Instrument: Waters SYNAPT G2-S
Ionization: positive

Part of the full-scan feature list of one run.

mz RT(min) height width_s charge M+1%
222.079 1.47 1.9e3 4 - -
200.092 1.47 1.8e3 21 - -
223.108 1.47 1.7e3 30 - -
231.082 1.47 1.4e3 13 - -
412.159 1.47 1.2e3 8 - -
209.092 1.48 8.0e3 4 - -
375.224 1.48 7.0e3 4 - -
271.129 1.48 6.4e3 7 - -
194.118 1.48 5.9e3 3 - -
334.186 1.48 5.4e3 5 - -
323.160 1.48 4.9e3 6 - -
256.118 1.48 4.6e3 5 - -
164.071 1.48 4.0e3 4 - -
200.128 1.48 2.7e3 4 - -
283.109 1.48 2.6e3 4 1 29
182.118 1.48 1.5e3 10 - -
175.087 1.48 1.2e3 6 - -
202.053 1.50 8.7e3 3 - -
241.155 1.50 8.0e3 3 - -
196.097 1.50 7.5e3 4 - -
225.123 1.50 7.4e3 6 - -
183.065 1.50 6.6e3 5 - -
309.144 1.50 6.0e3 6 - -
165.055 1.50 6.0e3 7 - -
313.139 1.50 6.0e3 7 - -
126.055 1.50 4.7e3 8 - -
340.186 1.50 4.7e3 4 - -
124.076 1.50 4.4e3 5 - -
159.029 1.50 3.1e3 7 - -
294.181 1.50 2.3e3 9 - -
224.092 1.50 2.2e3 7 - -
338.171 1.50 2.0e3 3 - -
360.195 1.50 1.6e3 6 - -
298.176 1.50 1.6e3 12 - -
404.152 1.50 1.5e3 13 - -
169.134 1.50 1.3e3 12 - -
179.118 1.50 1.1e3 29 - -
268.118 1.52 6.4e3 3 - -
170.081 1.52 5.9e3 6 - -
304.165 1.52 5.5e3 5 - -
301.139 1.52 5.4e3 4 - -
183.076 1.52 5.3e3 5 - -
136.076 1.52 5.2e3 5 - -
272.124 1.52 3.1e3 5 - -
253.118 1.52 2.7e3 6 - -
326.171 1.52 2.6e3 9 - -
138.092 1.52 2.3e3 9 - -
317.127 1.52 2.2e3 8 - -
240.086 1.52 2.1e3 6 - -
214.107 1.52 2.0e3 18 - -
232.118 1.52 1.9e3 4 - -
137.071 1.52 1.9e3 4 - -
334.140 1.52 1.5e3 5 - -
289.119 1.52 1.3e3 7 - -
330.165 1.52 1.3e3 18 - -
213.160 1.52 7.9e2 5 - -
167.082 1.53 7.2e3 4 - -
336.155 1.53 6.9e3 5 - -
154.086 1.53 5.8e3 4 - -
296.160 1.53 5.5e3 4 - -
121.029 1.53 5.4e3 5 - -
295.127 1.53 4.5e3 7 - -
282.181 1.53 3.5e3 4 - -
216.087 1.53 3.4e3 4 - -
207.113 1.53 2.5e3 15 - -
339.069 1.53 2.5e3 15 - -
153.055 1.53 2.4e3 6 - -
295.165 1.53 2.4e3 14 - -
167.119 1.53 2.3e3 5 - -
165.102 1.53 2.2e3 6 - -
216.123 1.53 1.8e3 5 - -
181.050 1.53 1.6e3 12 - -
356.135 1.53 1.6e3 6 - -
197.080 1.53 1.5e3 18 - -
242.150 1.53 1.2e3 8 - -
228.134 1.53 9.1e2 10 - -
294.137 1.53 9.0e2 5 - -
151.087 1.55 5.3e3 5 - -
152.107 1.55 4.0e3 4 - -
136.040 1.55 3.5e3 12 - -
114.067 1.55 3.0e3 16 - -
148.112 1.55 2.2e3 4 - -
139.087 1.55 2.2e3 8 - -
329.171 1.55 2.1e3 8 - -
169.050 1.55 1.9e3 8 - -
291.135 1.55 1.8e3 10 - -
230.102 1.55 1.4e3 14 - -
173.129 1.55 1.3e3 9 - -
166.050 1.55 1.2e3 16 - -
299.172 1.55 1.1e3 5 - -
197.092 1.57 6.8e3 7 - -
179.082 1.57 5.2e3 3 - -
154.098 1.57 5.2e3 5 - -
315.155 1.57 3.8e3 4 - -
369.081 1.57 3.7e3 3 - -
263.138 1.57 3.5e3 3 - -
149.071 1.57 2.4e3 3 - -
168.066 1.57 2.4e3 4 - -
292.165 1.57 2.3e3 4 - -
176.107 1.57 2.1e3 8 - -
174.091 1.57 2.0e3 6 - -
233.151 1.57 1.9e3 4 - -
292.084 1.57 1.8e3 7 - -
266.102 1.57 1.6e3 11 - -
234.079 1.57 1.2e3 12 - -
293.149 1.57 1.2e3 4 - -
139.076 1.57 7.2e2 6 - -
245.149 1.59 7.1e3 4 - -
140.107 1.59 5.8e3 3 - -
195.113 1.59 5.1e3 8 - -
224.128 1.59 3.8e3 4 - -
229.118 1.59 3.6e3 11 - -
176.071 1.59 3.2e3 4 - -
367.149 1.59 2.9e3 5 - -
349.140 1.59 2.6e3 3 - -
196.061 1.59 2.3e3 6 - -
338.087 1.59 2.3e3 3 - -
222.113 1.59 2.0e3 5 - -
155.106 1.59 1.9e3 3 - -
333.146 1.59 1.9e3 10 - -
296.196 1.59 1.8e3 10 - -
173.081 1.59 1.5e3 4 - -
257.149 1.59 1.3e3 6 - -
439.170 1.59 1.2e3 17 - -
321.144 1.59 1.0e3 7 - -
308.197 1.59 1.0e3 12 - -
269.150 1.60 7.7e3 15 1 21
132.102 1.60 7.2e3 7 - -
208.060 1.60 3.4e3 4 - -
241.070 1.60 3.4e3 3 - -
277.155 1.60 3.2e3 7 - -
186.113 1.60 2.9e3 7 - -
306.144 1.60 2.9e3 6 - -
174.058 1.60 2.7e3 7 - -
171.113 1.60 2.4e3 7 - -
339.156 1.60 2.1e3 13 - -
195.065 1.60 1.9e3 6 - -
206.082 1.60 1.6e3 10 - -
341.170 1.60 1.0e3 7 - -
193.133 1.60 9.7e2 9 - -
213.123 1.62 6.5e3 5 - -
286.140 1.62 6.5e3 6 - -
205.097 1.62 6.4e3 5 - -
206.118 1.62 6.2e3 5 - -
179.070 1.62 4.5e3 7 - -
383.153 1.62 3.7e3 7 - -
237.123 1.62 3.4e3 8 - -
277.118 1.62 3.2e3 12 - -
250.144 1.62 3.1e3 7 - -
310.177 1.62 3.1e3 5 - -
195.077 1.62 2.8e3 6 - -
223.144 1.62 2.7e3 8 - -
170.062 1.62 2.5e3 5 - -
164.107 1.62 2.4e3 10 - -
162.091 1.62 1.9e3 6 - -
363.156 1.62 9.1e2 6 - -
326.208 1.62 8.7e2 7 - -
151.039 1.65 7.3e3 4 - -
313.139 1.65 5.8e3 5 - -
139.123 1.65 4.2e3 6 - -
163.040 1.65 3.9e3 7 - -
226.070 1.65 3.3e3 6 - -
225.075 1.65 2.8e3 7 - -
301.175 1.65 2.5e3 8 - -
422.201 1.65 1.7e3 5 - -
353.136 1.65 1.2e3 7 - -
147.078 1.65 1.2e3 17 - -
158.060 1.65 1.2e3 8 - -
125.060 1.65 1.1e3 9 - -
202.086 1.65 9.5e2 9 - -
155.070 1.67 5.5e3 5 - -
287.160 1.67 5.1e3 6 - -
357.212 1.67 4.3e3 7 - -
219.115 1.67 4.2e3 5 - -
198.076 1.67 4.1e3 5 - -
261.145 1.67 3.2e3 8 - -
140.071 1.67 3.1e3 7 - -
178.086 1.67 3.0e3 6 - -
123.044 1.67 2.4e3 9 - -
282.146 1.67 2.0e3 8 - -
255.065 1.67 1.6e3 8 - -
309.181 1.67 1.2e3 8 - -
341.133 1.67 1.0e3 12 - -
152.071 1.68 5.2e3 4 - -
333.155 1.68 4.7e3 6 - -
247.108 1.68 3.4e3 5 - -
110.060 1.68 3.3e3 6 - -
241.154 1.68 2.7e3 10 - -
210.075 1.68 2.3e3 8 - -
374.144 1.68 2.1e3 5 - -
155.118 1.68 2.0e3 7 - -
263.103 1.68 1.8e3 6 - -
418.121 1.68 1.6e3 5 - -
352.149 1.68 1.6e3 6 - -
191.118 1.68 1.4e3 6 - -
396.125 1.68 9.8e2 7 - -
148.076 1.68 9.7e2 11 - -
116.052 1.70 8.2e3 5 - -
245.160 1.70 7.0e3 3 - -
623.124 1.70 4.1e3 4 - -
231.170 1.70 3.3e3 11 - -
183.113 1.70 3.0e3 6 - -
310.146 1.70 2.6e3 7 - -
284.148 1.70 2.5e3 6 - -
254.149 1.70 1.6e3 8 - -
335.160 1.70 1.1e3 6 - -
300.156 1.70 1.0e3 11 - -
327.156 1.70 7.4e2 13 - -
271.060 1.72 6.3e3 4 - -
130.050 1.72 5.0e3 18 - -
401.237 1.72 4.9e3 4 - -
212.128 1.72 1.5e3 10 - -
252.086 1.72 1.1e3 17 - -
223.097 1.73 7.3e3 5 - -
362.216 1.73 6.6e3 5 - -
159.029 1.73 6.3e3 5 - -
133.086 1.73 5.3e3 10 - -
181.086 1.73 5.0e3 4 - -
241.106 1.73 4.8e3 5 - -
220.064 1.73 3.1e3 5 - -
297.181 1.73 2.3e3 5 - -
161.061 1.73 7.6e2 7 - -
272.094 1.75 5.7e3 3 - -
449.107 1.75 5.3e3 4 - -
264.142 1.75 5.2e3 13 - -
164.036 1.75 3.4e3 4 - -
208.060 1.75 2.8e3 6 - -
167.070 1.75 2.7e3 5 - -
317.120 1.75 2.7e3 7 - -
259.074 1.75 2.1e3 4 - -
213.112 1.75 1.3e3 13 - -
183.101 1.75 9.2e2 23 - -
139.075 1.75 6.8e2 7 - -
146.060 1.77 5.0e3 4 - -
274.111 1.77 4.1e3 11 - -
202.108 1.77 3.6e3 3 - -
149.060 1.77 2.6e3 6 - -
195.065 1.77 2.3e3 3 - -
121.065 1.77 2.3e3 12 - -
192.066 1.77 2.0e3 5 - -
249.123 1.77 1.7e3 6 - -
123.081 1.77 1.5e3 15 - -
141.091 1.77 1.3e3 9 - -
209.080 1.77 1.1e3 6 - -
119.049 1.79 8.2e3 3 - -
153.055 1.79 7.8e3 4 - -
332.134 1.79 6.6e3 4 - -
283.165 1.79 6.4e3 4 - -
186.058 1.79 6.4e3 5 - -
137.060 1.79 5.6e3 4 - -
107.050 1.79 4.2e3 5 - -
462.290 1.79 3.5e3 3 - -
445.264 1.79 3.5e3 4 - -
211.144 1.79 3.2e3 5 - -
156.102 1.79 3.0e3 5 - -
125.060 1.79 2.5e3 3 - -
237.159 1.79 2.3e3 4 - -
250.111 1.79 2.1e3 4 - -
200.128 1.79 1.9e3 14 - -
128.107 1.79 1.6e3 6 - -
306.136 1.79 1.6e3 9 - -
255.085 1.79 1.1e3 12 - -
170.059 1.79 8.8e2 4 - -
133.065 1.79 8.6e2 30 - -
254.102 1.80 7.0e3 4 1 15
225.123 1.80 5.6e3 6 - -
283.129 1.80 3.9e3 4 - -
221.128 1.80 3.9e3 5 - -
178.086 1.80 3.2e3 5 - -
320.123 1.80 2.8e3 3 - -
265.154 1.80 2.5e3 15 - -
359.133 1.80 2.0e3 4 - -
211.096 1.80 1.7e3 7 - -
481.179 1.80 1.2e3 5 - -
131.050 1.80 6.2e2 12 - -
251.139 1.82 7.5e3 4 - -
310.165 1.82 6.4e3 6 1 23
149.096 1.82 5.8e3 14 - -
427.135 1.82 5.6e3 4 - -
406.207 1.82 5.2e3 4 - -
192.103 1.82 4.8e3 4 - -
180.102 1.82 4.6e3 4 - -
131.086 1.82 4.1e3 7 - -
178.050 1.82 4.0e3 5 - -
167.107 1.82 3.4e3 5 - -
163.112 1.82 2.4e3 6 - -
205.097 1.82 2.4e3 8 - -
150.055 1.82 2.4e3 4 - -
145.101 1.82 2.3e3 11 - -
246.170 1.82 1.8e3 9 - -
153.091 1.82 1.8e3 7 - -
117.072 1.82 1.2e3 13 - -
173.096 1.82 1.1e3 11 - -
106.066 1.82 1.0e3 5 - -
205.122 1.82 9.2e2 9 - -
145.065 1.82 6.4e2 6 - -
134.060 1.84 6.5e3 5 - -
271.060 1.84 6.2e3 4 - -
158.060 1.84 5.4e3 5 - -
289.070 1.84 3.4e3 5 - -
175.148 1.84 3.2e3 4 - -
207.065 1.84 3.0e3 5 - -
372.126 1.84 2.9e3 5 - -
174.113 1.84 2.7e3 5 - -
119.086 1.84 1.8e3 10 - -
316.212 1.84 1.8e3 4 - -
346.160 1.84 1.6e3 8 - -
242.139 1.84 1.5e3 8 - -
333.145 1.84 1.1e3 10 - -
159.116 1.84 6.4e2 9 - -
322.131 1.84 6.1e2 8 - -
227.139 1.85 8.1e3 5 - -
195.101 1.85 7.5e3 5 - -
163.076 1.85 2.5e3 6 - -
168.102 1.85 2.1e3 10 - -
565.155 1.85 2.0e3 5 - -
135.081 1.85 1.6e3 10 - -
423.163 1.85 1.2e3 14 - -
236.128 1.85 8.3e2 9 - -
225.149 1.85 7.2e2 6 - -
209.128 1.87 7.5e3 7 - -
174.092 1.87 6.1e3 8 - -
266.139 1.87 5.2e3 5 - -
330.191 1.87 3.8e3 4 - -
181.087 1.87 3.7e3 5 - -
160.076 1.87 3.3e3 7 - -
387.162 1.87 3.1e3 4 - -
223.144 1.87 2.4e3 5 - -
211.133 1.87 1.7e3 9 - -
232.133 1.87 1.5e3 10 - -
211.108 1.87 1.4e3 9 - -
188.108 1.87 8.6e2 13 - -
187.110 1.87 8.2e2 18 - -
166.086 1.89 8.7e3 4 - -
189.127 1.89 8.3e3 6 - -
132.102 1.89 7.2e3 5 - -
180.066 1.89 7.2e3 4 - -
269.149 1.89 6.7e3 4 - -
243.134 1.89 6.1e3 5 - -
207.138 1.89 5.8e3 7 - -
409.183 1.89 5.1e3 4 - -
123.044 1.89 5.0e3 5 - -
201.124 1.89 4.9e3 5 - -
231.112 1.89 4.8e3 7 - -
247.129 1.89 4.6e3 6 - -
214.086 1.89 3.9e3 5 - -
250.144 1.89 2.7e3 8 - -
168.081 1.89 2.3e3 8 - -
147.117 1.89 1.8e3 7 - -
270.134 1.89 1.7e3 8 - -
194.082 1.89 1.2e3 6 - -
311.146 1.89 7.5e2 27 - -
109.101 1.92 6.6e3 4 - -
331.132 1.92 6.0e3 4 - -
145.029 1.92 4.9e3 6 - -
151.112 1.92 4.2e3 4 - -
345.159 1.92 4.2e3 7 - -
143.073 1.92 3.4e3 5 - -
181.097 1.92 3.3e3 5 - -
343.137 1.92 2.7e3 5 - -
151.075 1.92 2.3e3 6 - -
193.122 1.92 2.0e3 13 - -
272.094 1.92 1.3e3 6 - -
248.128 1.92 1.2e3 17 - -
162.022 1.92 1.1e3 6 - -
223.108 1.92 5.3e2 6 - -
158.097 1.93 5.2e3 6 - -
163.123 1.93 4.4e3 6 - -
162.092 1.93 3.6e3 5 - -
122.060 1.93 3.5e3 6 - -
176.107 1.93 3.4e3 10 - -
357.151 1.93 2.9e3 5 - -
176.072 1.93 2.7e3 5 - -
148.076 1.93 2.3e3 9 - -
247.110 1.93 2.3e3 6 - -
220.097 1.93 2.1e3 6 - -
215.118 1.93 1.8e3 7 - -
301.117 1.93 1.7e3 4 - -
164.107 1.93 1.6e3 7 - -
346.198 1.93 1.5e3 7 - -
177.164 1.93 1.2e3 6 - -
215.103 1.93 1.0e3 9 - -
454.234 1.95 5.1e3 4 - -
550.342 1.95 3.7e3 3 - -
191.107 1.95 3.7e3 3 - -
131.086 1.95 3.3e3 3 - -
191.143 1.95 2.1e3 4 - -
245.186 1.95 2.0e3 12 - -
173.132 1.95 1.2e3 11 - -
366.118 1.95 9.9e2 5 - -
229.104 1.95 9.9e2 9 - -
351.104 1.97 7.0e3 7 - -
287.055 1.97 2.8e3 4 - -
179.107 1.99 5.2e3 4 - -
136.076 1.99 3.8e3 7 - -
240.123 1.99 3.1e3 8 - -
125.097 1.99 1.9e3 5 - -
135.117 1.99 1.7e3 13 - -
253.119 1.99 1.7e3 7 - -
144.102 1.99 6.6e2 18 - -
